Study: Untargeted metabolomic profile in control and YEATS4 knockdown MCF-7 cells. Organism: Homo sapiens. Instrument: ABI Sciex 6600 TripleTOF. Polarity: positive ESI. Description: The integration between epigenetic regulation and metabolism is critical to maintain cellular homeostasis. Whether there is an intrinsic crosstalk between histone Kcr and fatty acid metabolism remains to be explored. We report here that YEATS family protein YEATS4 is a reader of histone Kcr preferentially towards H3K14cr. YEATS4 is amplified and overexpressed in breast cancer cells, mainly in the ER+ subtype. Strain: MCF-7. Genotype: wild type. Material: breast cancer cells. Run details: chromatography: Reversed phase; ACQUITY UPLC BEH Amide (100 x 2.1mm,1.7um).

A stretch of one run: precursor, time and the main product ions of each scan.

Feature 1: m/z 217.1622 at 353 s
<peaks>
45.037 (40)
55.054 (20)
57.035 (40)
60.082 (60)
67.058 (20)
67.985 (20)
69.075 (20)
70.068 (40)
72.080 (40)
83.055 (40)
84.084 (100)
85.061 (20)
86.066 (20)
90.059 (20)
98.978 (80)
102.060 (20)
111.050 (40)
112.082 (20)
113.060 (40)
116.074 (20)
128.112 (40)
130.090 (40)
140.067 (20)
144.105 (60)
155.070 (20)
158.102 (20)
200.140 (20)
217.160 (40)
</peaks>

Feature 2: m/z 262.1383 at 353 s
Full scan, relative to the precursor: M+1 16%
<peaks>
57.033 (6)
58.067 (3)
59.075 (10)
60.083 (10)
73.032 (3)
84.083 (6)
85.030 (100)
86.098 (6)
98.978 (10)
101.022 (3)
103.037 (10)
112.028 (3)
127.037 (3)
129.071 (3)
134.066 (3)
142.029 (3)
144.105 (6)
170.031 (3)
171.103 (3)
173.821 (3)
174.010 (3)
175.823 (3)
185.040 (6)
203.060 (3)
205.125 (3)
218.158 (3)
226.128 (3)
262.137 (3)
</peaks>

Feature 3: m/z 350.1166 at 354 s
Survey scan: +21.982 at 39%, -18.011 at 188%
<peaks>
59.002 (17)
76.023 (44)
81.954 (8)
84.047 (17)
85.033 (17)
100.025 (8)
110.107 (17)
116.015 (25)
118.037 (85)
124.011 (8)
130.050 (41)
142.036 (8)
143.046 (8)
144.014 (17)
146.033 (17)
147.086 (17)
148.871 (8)
149.132 (8)
162.029 (25)
170.027 (8)
172.067 (17)
175.056 (8)
179.054 (25)
185.023 (8)
203.060 (100)
245.081 (17)
275.071 (17)
338.161 (17)
</peaks>

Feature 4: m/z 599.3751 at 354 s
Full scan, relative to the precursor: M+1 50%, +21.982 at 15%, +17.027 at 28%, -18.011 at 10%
<peaks>
76.025 (13)
114.036 (13)
130.052 (13)
191.047 (13)
195.004 (13)
195.776 (13)
199.890 (13)
287.950 (13)
292.064 (13)
292.799 (13)
314.202 (13)
345.078 (13)
346.092 (13)
361.058 (13)
369.174 (13)
431.095 (13)
432.155 (13)
453.102 (13)
472.944 (13)
481.828 (13)
498.235 (13)
505.027 (13)
507.139 (13)
509.141 (13)
514.158 (13)
524.151 (13)
555.362 (26)
599.372 (100)
</peaks>

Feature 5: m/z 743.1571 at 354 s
<peaks>
123.069 (50)
185.191 (50)
191.050 (50)
207.022 (50)
222.988 (50)
226.961 (50)
289.029 (50)
318.765 (50)
344.021 (50)
359.101 (100)
360.106 (100)
361.061 (100)
391.058 (50)
426.221 (50)
453.132 (50)
462.124 (50)
462.501 (50)
488.098 (50)
503.153 (50)
513.135 (50)
527.161 (100)
528.175 (100)
529.138 (50)
543.136 (50)
559.111 (100)
597.340 (100)
599.386 (100)
677.339 (100)
</peaks>

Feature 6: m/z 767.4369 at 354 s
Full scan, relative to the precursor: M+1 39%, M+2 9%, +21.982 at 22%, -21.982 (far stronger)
<peaks>
749.423 (1)
767.432 (100)
</peaks>

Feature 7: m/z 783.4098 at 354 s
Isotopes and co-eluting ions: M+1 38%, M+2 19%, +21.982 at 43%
<peaks>
739.374 (2)
767.436 (100)
783.410 (43)
</peaks>

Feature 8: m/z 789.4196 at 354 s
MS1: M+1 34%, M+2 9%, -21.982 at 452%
<peaks>
66.082 (1)
191.047 (1)
295.349 (1)
323.358 (1)
368.866 (2)
382.070 (1)
430.237 (1)
462.278 (1)
480.145 (1)
518.974 (1)
521.090 (1)
522.091 (1)
524.995 (1)
527.154 (2)
543.120 (1)
545.113 (1)
546.114 (1)
565.098 (1)
576.143 (1)
577.355 (1)
598.495 (1)
715.389 (2)
727.389 (2)
745.393 (11)
753.434 (3)
771.400 (5)
783.422 (7)
789.424 (100)
</peaks>

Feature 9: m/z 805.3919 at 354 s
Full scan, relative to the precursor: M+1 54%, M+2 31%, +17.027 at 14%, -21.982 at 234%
<peaks>
79.040 (3)
114.935 (3)
191.047 (3)
207.008 (3)
215.002 (3)
220.278 (3)
286.278 (3)
327.854 (3)
353.895 (3)
359.104 (10)
380.158 (3)
425.073 (3)
456.855 (3)
489.036 (3)
519.410 (3)
521.131 (3)
522.133 (3)
527.158 (7)
528.165 (7)
621.206 (3)
622.201 (3)
695.243 (7)
745.393 (7)
761.382 (10)
771.404 (7)
787.392 (7)
789.420 (67)
805.402 (100)
</peaks>

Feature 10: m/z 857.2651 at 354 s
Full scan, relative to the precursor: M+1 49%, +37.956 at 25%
<peaks>
191.045 (8)
270.991 (4)
319.653 (4)
337.889 (4)
345.091 (4)
353.094 (4)
359.101 (8)
381.359 (4)
386.345 (4)
451.341 (4)
456.056 (4)
467.143 (4)
470.923 (4)
489.471 (4)
505.163 (4)
513.154 (4)
516.036 (4)
521.147 (13)
527.171 (8)
529.134 (4)
543.126 (13)
545.136 (4)
595.926 (4)
673.220 (8)
689.223 (46)
711.201 (73)
805.402 (22)
857.262 (100)
</peaks>

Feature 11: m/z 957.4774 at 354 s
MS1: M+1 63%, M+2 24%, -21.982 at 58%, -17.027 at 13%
<peaks>
113.912 (7)
257.087 (7)
331.894 (7)
354.964 (7)
497.300 (7)
521.128 (7)
527.174 (13)
528.149 (7)
529.160 (7)
543.107 (7)
550.521 (7)
572.395 (7)
595.031 (7)
601.255 (7)
623.060 (7)
626.457 (7)
628.558 (7)
689.219 (13)
698.277 (7)
711.182 (20)
737.365 (20)
767.389 (13)
781.382 (27)
789.428 (20)
811.407 (45)
857.299 (20)
864.300 (13)
957.465 (100)
</peaks>

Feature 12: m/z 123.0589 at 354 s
<peaks>
41.026 (29)
42.036 (100)
43.963 (5)
46.051 (5)
46.937 (5)
51.023 (5)
52.019 (5)
53.039 (16)
57.044 (5)
59.971 (5)
61.087 (5)
61.938 (5)
62.050 (5)
63.978 (5)
65.038 (5)
67.031 (5)
68.083 (5)
70.943 (5)
74.063 (5)
77.043 (5)
78.036 (21)
80.051 (33)
81.036 (5)
82.058 (11)
96.049 (5)
99.870 (5)
101.042 (5)
108.074 (5)
</peaks>

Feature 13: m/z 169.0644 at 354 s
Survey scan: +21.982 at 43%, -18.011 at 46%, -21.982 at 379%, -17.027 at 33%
<peaks>
42.037 (16)
43.020 (8)
57.072 (8)
68.051 (8)
69.035 (8)
70.020 (8)
71.062 (16)
77.041 (16)
79.058 (8)
80.050 (23)
81.039 (8)
83.049 (8)
93.057 (8)
95.071 (8)
96.047 (39)
98.099 (8)
106.060 (8)
108.070 (16)
109.070 (8)
110.066 (16)
113.072 (8)
123.072 (8)
124.040 (23)
126.853 (8)
134.061 (100)
144.877 (8)
151.055 (16)
152.074 (23)
</peaks>

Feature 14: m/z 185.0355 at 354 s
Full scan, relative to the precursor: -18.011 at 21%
<peaks>
56.966 (100)
65.971 (15)
67.983 (79)
70.064 (15)
71.071 (15)
72.080 (30)
72.960 (15)
81.048 (15)
83.001 (30)
84.002 (30)
87.102 (59)
96.015 (59)
97.993 (45)
98.985 (59)
102.970 (59)
124.011 (74)
125.003 (30)
126.006 (45)
134.063 (30)
136.120 (15)
142.021 (13)
142.123 (15)
143.023 (13)
143.999 (13)
144.119 (13)
146.816 (15)
152.073 (15)
171.992 (15)
</peaks>

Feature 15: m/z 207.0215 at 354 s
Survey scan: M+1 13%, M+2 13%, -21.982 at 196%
<peaks>
53.044 (86)
75.026 (100)
84.029 (100)
85.015 (86)
89.981 (86)
92.053 (100)
95.070 (86)
111.976 (100)
132.965 (100)
133.980 (100)
136.021 (86)
140.903 (86)
141.151 (86)
142.893 (86)
144.176 (86)
145.185 (86)
147.190 (86)
148.114 (86)
151.117 (86)
151.972 (86)
154.947 (86)
155.988 (86)
156.181 (86)
158.853 (86)
162.140 (86)
162.910 (86)
190.057 (100)
204.156 (100)
</peaks>

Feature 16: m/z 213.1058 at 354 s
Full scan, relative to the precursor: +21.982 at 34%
<peaks>
44.050 (6)
56.046 (3)
68.049 (3)
70.065 (28)
74.956 (3)
81.045 (6)
82.052 (3)
83.059 (6)
84.001 (3)
93.046 (6)
95.064 (15)
96.082 (3)
97.077 (3)
107.000 (3)
110.075 (100)
116.077 (3)
122.070 (15)
123.062 (3)
124.141 (3)
134.079 (6)
150.077 (3)
156.088 (9)
167.102 (3)
168.079 (3)
180.138 (3)
181.923 (3)
190.187 (3)
195.077 (3)
</peaks>

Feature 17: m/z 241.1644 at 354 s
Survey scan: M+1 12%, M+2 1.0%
<peaks>
58.067 (17)
70.065 (2)
84.083 (9)
98.101 (1)
98.978 (2)
128.111 (5)
144.107 (1)
168.107 (1)
196.103 (9)
213.169 (1)
241.165 (100)
</peaks>

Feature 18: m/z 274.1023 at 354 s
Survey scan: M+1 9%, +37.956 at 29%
<peaks>
58.068 (4)
70.069 (4)
84.083 (9)
98.979 (4)
113.991 (2)
120.083 (2)
121.036 (3)
128.110 (3)
168.108 (2)
169.054 (2)
173.049 (2)
175.126 (2)
181.053 (2)
196.103 (6)
197.062 (2)
241.165 (100)
</peaks>

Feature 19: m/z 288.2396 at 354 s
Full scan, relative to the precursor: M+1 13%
<peaks>
55.058 (7)
60.083 (15)
69.071 (7)
70.068 (29)
72.083 (100)
83.086 (7)
84.082 (37)
86.095 (37)
102.092 (7)
106.015 (7)
107.052 (7)
112.079 (7)
117.878 (7)
120.023 (7)
126.006 (15)
127.091 (7)
130.090 (37)
138.978 (7)
141.143 (7)
142.056 (7)
144.144 (7)
156.139 (7)
167.155 (7)
175.126 (7)
189.163 (51)
229.153 (15)
253.197 (15)
288.241 (57)
</peaks>

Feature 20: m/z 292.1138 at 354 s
<peaks>
44.052 (50)
60.047 (50)
73.978 (50)
84.047 (50)
94.044 (50)
98.071 (50)
103.044 (50)
121.035 (100)
122.061 (50)
123.048 (50)
124.014 (50)
130.056 (50)
133.900 (50)
134.040 (50)
142.039 (50)
146.122 (50)
150.062 (50)
151.038 (50)
152.074 (50)
155.036 (50)
161.025 (50)
165.025 (50)
171.009 (50)
172.065 (50)
173.044 (50)
182.054 (50)
183.835 (50)
189.163 (50)
</peaks>

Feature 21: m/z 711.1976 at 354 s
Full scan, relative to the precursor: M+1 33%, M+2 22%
<peaks>
51.977 (4)
139.031 (4)
151.040 (4)
162.975 (4)
181.990 (4)
190.098 (4)
191.050 (8)
207.026 (8)
222.994 (4)
321.835 (4)
325.372 (4)
337.809 (4)
348.086 (4)
359.114 (16)
375.075 (32)
381.076 (8)
391.058 (4)
397.070 (8)
408.163 (4)
421.920 (4)
424.389 (4)
427.676 (4)
456.389 (4)
491.363 (4)
527.157 (100)
543.139 (100)
565.128 (16)
581.072 (8)
</peaks>

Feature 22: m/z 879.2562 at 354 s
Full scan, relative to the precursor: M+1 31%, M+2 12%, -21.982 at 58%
<peaks>
81.999 (7)
163.171 (3)
191.043 (3)
207.020 (13)
211.783 (3)
272.098 (3)
359.082 (3)
375.089 (7)
381.092 (3)
420.049 (3)
424.945 (3)
527.170 (16)
541.931 (3)
543.126 (54)
545.113 (3)
548.159 (3)
549.163 (7)
553.790 (3)
557.072 (3)
559.104 (3)
565.128 (7)
599.871 (3)
622.719 (3)
695.213 (16)
711.193 (28)
711.384 (7)
733.173 (27)
879.259 (100)
</peaks>

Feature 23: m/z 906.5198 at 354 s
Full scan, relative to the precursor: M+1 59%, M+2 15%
<peaks>
162.119 (1)
188.964 (1)
195.116 (1)
229.881 (1)
355.083 (1)
359.119 (2)
375.070 (1)
444.148 (1)
458.075 (1)
469.101 (1)
514.148 (2)
521.121 (1)
527.180 (2)
543.139 (2)
567.305 (1)
604.803 (1)
653.389 (1)
659.135 (1)
695.213 (2)
711.197 (1)
733.169 (1)
756.496 (1)
760.149 (1)
789.420 (1)
814.978 (1)
833.712 (2)
879.238 (4)
906.508 (100)
</peaks>

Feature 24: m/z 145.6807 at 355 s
<peaks>
41.041 (3)
43.020 (80)
44.051 (5)
45.036 (64)
58.066 (9)
60.084 (50)
87.048 (100)
</peaks>

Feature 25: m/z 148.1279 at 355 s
<peaks>
41.040 (6)
42.042 (7)
43.018 (4)
45.036 (2)
56.050 (11)
57.054 (12)
60.082 (7)
74.007 (8)
84.046 (30)
85.050 (100)
87.047 (13)
89.049 (4)
131.053 (2)
</peaks>

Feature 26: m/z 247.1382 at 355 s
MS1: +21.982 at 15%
<peaks>
55.053 (7)
56.054 (13)
57.053 (13)
58.029 (7)
60.052 (7)
69.073 (13)
71.061 (7)
72.083 (100)
74.007 (7)
84.046 (72)
85.052 (86)
86.099 (33)
87.053 (7)
88.046 (13)
98.062 (7)
100.075 (7)
102.026 (7)
113.051 (7)
116.070 (7)
118.091 (13)
124.048 (13)
130.055 (20)
136.065 (13)
137.108 (7)
142.068 (7)
148.070 (7)
184.104 (13)
247.136 (20)
</peaks>

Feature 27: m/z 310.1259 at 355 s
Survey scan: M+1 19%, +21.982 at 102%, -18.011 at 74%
<peaks>
45.034 (9)
57.033 (9)
60.045 (23)
68.050 (9)
70.067 (23)
84.047 (19)
85.030 (14)
95.049 (14)
103.044 (14)
110.063 (14)
112.043 (23)
121.029 (100)
128.037 (14)
130.050 (14)
136.042 (14)
150.058 (23)
151.041 (19)
167.035 (30)
168.072 (14)
172.067 (19)
178.062 (14)
179.037 (14)
180.074 (19)
196.073 (14)
197.049 (23)
213.128 (29)
250.098 (14)
274.109 (19)
</peaks>

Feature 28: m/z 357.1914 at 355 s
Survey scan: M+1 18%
<peaks>
60.048 (11)
70.067 (100)
79.007 (6)
84.084 (11)
88.038 (6)
89.930 (6)
96.078 (6)
116.073 (55)
121.039 (6)
127.089 (17)
129.047 (6)
130.053 (6)
134.055 (6)
145.063 (6)
152.043 (6)
155.089 (82)
157.110 (17)
165.150 (6)
168.796 (6)
170.086 (6)
179.037 (6)
185.095 (28)
203.112 (36)
209.140 (11)
226.165 (11)
242.122 (28)
244.164 (11)
321.906 (11)
</peaks>

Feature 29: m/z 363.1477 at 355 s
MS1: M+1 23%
<peaks>
56.052 (100)
70.070 (19)
74.892 (19)
81.072 (19)
116.076 (19)
130.053 (19)
142.038 (56)
147.086 (19)
155.084 (37)
169.054 (19)
170.033 (56)
185.099 (19)
191.050 (19)
195.081 (37)
203.104 (19)
209.016 (19)
216.103 (19)
217.086 (37)
220.107 (19)
242.126 (19)
245.046 (19)
247.870 (19)
248.109 (19)
260.123 (19)
266.113 (74)
270.878 (19)
283.041 (19)
306.121 (19)
</peaks>

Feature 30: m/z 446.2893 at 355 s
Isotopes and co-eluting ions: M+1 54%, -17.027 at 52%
<peaks>
70.069 (6)
126.066 (6)
152.036 (6)
164.010 (6)
174.092 (6)
175.122 (12)
206.070 (6)
211.129 (19)
217.059 (6)
219.018 (6)
219.155 (6)
228.159 (12)
240.855 (6)
242.750 (6)
245.125 (6)
246.164 (6)
261.130 (6)
266.106 (6)
278.098 (6)
315.179 (6)
324.222 (6)
333.204 (25)
339.022 (6)
340.182 (6)
341.994 (6)
375.247 (6)
380.196 (6)
446.295 (100)
</peaks>

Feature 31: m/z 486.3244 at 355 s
<peaks>
70.067 (15)
112.092 (15)
157.112 (15)
159.123 (30)
168.003 (15)
191.048 (100)
192.029 (15)
206.064 (30)
211.127 (30)
238.781 (15)
254.166 (15)
260.195 (15)
289.253 (15)
293.177 (15)
315.171 (15)
317.105 (15)
318.085 (15)
333.209 (30)
337.213 (15)
340.063 (30)
345.229 (15)
355.427 (15)
356.206 (30)
359.114 (30)
373.240 (15)
381.095 (30)
468.322 (30)
469.317 (30)
</peaks>

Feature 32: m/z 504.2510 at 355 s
<peaks>
72.083 (100)
74.059 (25)
112.053 (25)
171.079 (50)
191.043 (75)
201.130 (50)
235.108 (50)
242.152 (75)
270.150 (75)
272.165 (25)
288.107 (25)
293.733 (25)
315.124 (25)
334.334 (25)
336.099 (25)
343.151 (25)
358.063 (25)
359.111 (25)
371.209 (50)
373.229 (25)
377.040 (25)
411.324 (25)
435.738 (25)
438.085 (25)
459.258 (25)
481.121 (25)
486.243 (75)
487.198 (25)
</peaks>

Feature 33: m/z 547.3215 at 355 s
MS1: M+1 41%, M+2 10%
<peaks>
70.071 (1)
72.081 (2)
155.092 (1)
171.119 (1)
185.109 (1)
191.046 (3)
209.999 (1)
237.133 (2)
242.159 (1)
246.105 (1)
266.162 (1)
269.160 (1)
270.113 (1)
276.140 (1)
277.129 (1)
283.198 (1)
293.141 (1)
294.162 (3)
311.195 (3)
311.770 (1)
329.165 (1)
337.192 (1)
365.209 (2)
382.243 (2)
400.247 (2)
401.254 (2)
530.302 (2)
547.323 (100)
</peaks>

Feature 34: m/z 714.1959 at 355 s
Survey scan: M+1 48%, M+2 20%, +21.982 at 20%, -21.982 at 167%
<peaks>
49.917 (5)
54.945 (5)
112.864 (5)
136.151 (9)
141.838 (5)
191.043 (5)
197.842 (5)
202.127 (9)
262.863 (5)
266.168 (5)
298.878 (5)
303.341 (5)
311.185 (5)
329.176 (5)
359.093 (9)
370.444 (5)
377.040 (5)
377.865 (5)
389.994 (5)
400.244 (9)
412.168 (5)
422.975 (5)
511.293 (5)
527.167 (9)
528.165 (9)
530.185 (9)
546.134 (23)
547.317 (100)
</peaks>

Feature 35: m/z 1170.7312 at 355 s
<peaks>
86.895 (15)
88.890 (15)
118.884 (15)
144.171 (29)
172.014 (15)
258.828 (15)
267.806 (15)
274.782 (15)
313.763 (15)
324.782 (15)
364.420 (15)
370.392 (15)
410.891 (15)
413.450 (15)
437.782 (15)
486.376 (15)
493.802 (15)
527.151 (15)
624.941 (15)
645.874 (15)
645.977 (15)
696.017 (15)
696.221 (29)
699.295 (15)
704.090 (15)
714.247 (15)
853.472 (29)
1170.723 (100)
</peaks>

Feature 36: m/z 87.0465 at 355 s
<peaks>
40.936 (29)
42.035 (33)
43.020 (33)
44.018 (29)
45.037 (100)
53.046 (29)
56.942 (29)
58.914 (29)
61.018 (29)
65.084 (29)
65.970 (29)
67.048 (29)
68.045 (29)
70.030 (33)
71.921 (29)
73.902 (29)
76.092 (29)
79.002 (29)
</peaks>

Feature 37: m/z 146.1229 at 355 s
<peaks>
41.040 (2)
43.019 (79)
44.050 (4)
45.035 (66)
58.066 (6)
60.083 (41)
87.047 (100)
</peaks>

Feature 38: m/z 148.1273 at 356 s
<peaks>
40.027 (2)
41.040 (7)
42.043 (6)
43.019 (3)
45.034 (10)
56.050 (8)
57.054 (11)
58.066 (4)
60.084 (12)
74.008 (5)
84.046 (29)
85.050 (100)
87.047 (38)
89.051 (5)
</peaks>

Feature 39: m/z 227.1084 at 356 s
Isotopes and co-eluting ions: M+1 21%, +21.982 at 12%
<peaks>
45.033 (7)
56.052 (13)
57.060 (13)
67.983 (7)
74.007 (27)
81.045 (7)
83.060 (7)
84.048 (38)
85.052 (100)
89.050 (13)
96.087 (7)
98.099 (7)
109.029 (7)
110.077 (7)
124.098 (7)
125.016 (7)
144.947 (6)
147.046 (6)
147.189 (6)
151.813 (6)
152.116 (6)
153.083 (6)
156.014 (6)
156.802 (6)
161.006 (6)
162.867 (6)
184.232 (7)
190.949 (13)
</peaks>

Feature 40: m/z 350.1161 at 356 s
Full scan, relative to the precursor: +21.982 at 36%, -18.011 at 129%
<peaks>
58.995 (15)
76.024 (42)
84.047 (61)
100.025 (15)
116.018 (7)
118.036 (60)
130.061 (15)
131.057 (7)
141.055 (7)
142.036 (15)
143.043 (7)
144.018 (15)
146.030 (15)
157.048 (15)
160.018 (7)
162.027 (29)
170.029 (7)
171.005 (7)
172.091 (7)
179.055 (29)
185.022 (7)
199.060 (7)
203.057 (100)
211.946 (7)
218.048 (7)
226.218 (7)
245.068 (15)
275.088 (15)
</peaks>

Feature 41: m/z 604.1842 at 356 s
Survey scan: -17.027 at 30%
<peaks>
170.794 (20)
177.034 (20)
191.050 (40)
203.059 (20)
207.016 (20)
241.097 (20)
297.110 (20)
345.106 (20)
359.117 (60)
360.108 (20)
365.196 (20)
367.086 (20)
369.071 (20)
374.844 (20)
381.082 (40)
406.297 (20)
446.096 (17)
479.323 (20)
487.331 (40)
513.154 (60)
527.157 (100)
528.165 (40)
534.176 (20)
535.161 (20)
536.006 (20)
538.120 (20)
544.162 (20)
549.169 (20)
</peaks>

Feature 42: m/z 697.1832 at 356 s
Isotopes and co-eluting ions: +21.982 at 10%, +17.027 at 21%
<peaks>
102.036 (16)
167.128 (16)
175.050 (16)
191.058 (16)
192.052 (16)
193.017 (16)
207.032 (31)
228.163 (16)
288.214 (16)
345.065 (16)
359.109 (31)
360.098 (16)
361.064 (31)
367.062 (16)
375.075 (46)
376.004 (16)
381.082 (16)
384.193 (16)
513.157 (62)
521.147 (31)
527.170 (77)
528.168 (62)
529.150 (100)
531.143 (31)
537.120 (16)
543.133 (46)
551.157 (31)
697.178 (62)
</peaks>

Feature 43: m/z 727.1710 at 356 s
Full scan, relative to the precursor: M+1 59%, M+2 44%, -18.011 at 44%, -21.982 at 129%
<peaks>
131.058 (13)
140.924 (13)
158.188 (13)
191.048 (25)
206.210 (13)
207.028 (13)
210.064 (13)
221.130 (13)
223.000 (13)
235.080 (13)
265.721 (13)
303.757 (13)
305.845 (13)
320.337 (13)
359.109 (25)
362.732 (13)
375.100 (25)
376.735 (13)
381.655 (13)
391.053 (25)
397.073 (13)
411.247 (13)
507.107 (13)
527.148 (25)
528.181 (25)
543.123 (100)
559.107 (38)
606.287 (25)
</peaks>

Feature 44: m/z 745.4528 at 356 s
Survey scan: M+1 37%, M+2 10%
<peaks>
745.454 (100)
</peaks>

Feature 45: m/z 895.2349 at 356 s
<peaks>
543.152 (3)
559.124 (3)
711.208 (4)
727.169 (3)
745.458 (100)
749.165 (3)
895.229 (8)
</peaks>

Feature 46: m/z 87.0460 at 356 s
<peaks>
41.936 (43)
42.037 (43)
44.051 (100)
45.034 (50)
47.064 (43)
47.999 (43)
50.077 (43)
50.962 (43)
52.000 (50)
61.918 (43)
64.046 (43)
65.071 (43)
66.069 (43)
67.973 (43)
68.996 (43)
70.033 (50)
74.991 (43)
75.914 (43)
77.888 (43)
78.057 (43)
80.934 (43)
81.074 (43)
82.055 (43)
82.971 (43)
84.987 (43)
</peaks>

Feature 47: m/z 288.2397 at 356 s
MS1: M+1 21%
<peaks>
55.053 (10)
59.053 (10)
60.076 (10)
67.056 (10)
70.065 (20)
71.071 (10)
72.081 (100)
74.058 (10)
84.080 (40)
86.100 (10)
91.950 (10)
107.023 (10)
119.087 (10)
126.920 (10)
130.092 (40)
141.031 (10)
169.052 (10)
175.134 (10)
181.056 (10)
183.150 (10)
183.994 (10)
189.167 (30)
191.050 (10)
198.005 (10)
217.131 (10)
229.166 (10)
253.204 (10)
288.241 (67)
</peaks>

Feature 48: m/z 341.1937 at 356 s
<peaks>
43.057 (20)
70.069 (60)
72.082 (20)
84.079 (20)
85.028 (20)
100.022 (40)
108.083 (20)
115.059 (20)
116.076 (60)
127.095 (20)
129.063 (20)
130.053 (20)
132.050 (20)
151.045 (20)
155.082 (100)
180.127 (20)
180.969 (20)
181.105 (40)
187.116 (40)
189.043 (20)
189.161 (20)
198.131 (80)
201.231 (20)
208.121 (40)
209.098 (20)
213.143 (40)
226.127 (40)
288.236 (60)
</peaks>

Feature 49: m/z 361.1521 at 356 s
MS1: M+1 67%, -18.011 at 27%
<peaks>
70.069 (50)
84.083 (50)
97.905 (25)
110.077 (50)
118.066 (25)
129.108 (25)
134.042 (25)
137.143 (25)
138.025 (25)
143.120 (25)
155.084 (25)
156.050 (25)
175.121 (25)
187.087 (25)
191.037 (25)
192.056 (50)
193.004 (50)
198.078 (25)
200.118 (25)
207.022 (25)
209.114 (25)
211.084 (25)
235.084 (100)
252.109 (50)
257.099 (50)
315.144 (100)
344.131 (50)
361.152 (50)
</peaks>

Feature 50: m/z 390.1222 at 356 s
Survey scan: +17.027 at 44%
<peaks>
49.908 (20)
66.967 (20)
70.070 (20)
72.045 (20)
74.008 (20)
76.038 (20)
86.094 (20)
89.061 (20)
98.975 (40)
101.063 (20)
112.053 (20)
125.008 (20)
130.058 (20)
152.036 (40)
158.041 (100)
162.024 (40)
170.036 (40)
171.066 (20)
172.117 (20)
176.093 (20)
177.043 (20)
179.054 (40)
184.950 (40)
186.098 (20)
199.074 (20)
243.059 (40)
261.073 (80)
315.084 (40)
</peaks>

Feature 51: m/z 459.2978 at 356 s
<peaks>
116.041 (5)
121.072 (5)
130.090 (11)
148.090 (5)
156.109 (11)
158.047 (5)
164.035 (5)
169.218 (5)
182.231 (5)
183.885 (5)
189.167 (16)
191.060 (11)
207.028 (5)
207.254 (5)
216.864 (5)
222.996 (5)
226.015 (5)
229.002 (5)
283.701 (5)
291.051 (5)
313.097 (11)
354.072 (5)
372.212 (5)
375.081 (5)
390.150 (11)
399.041 (5)
422.827 (5)
459.300 (100)
</peaks>
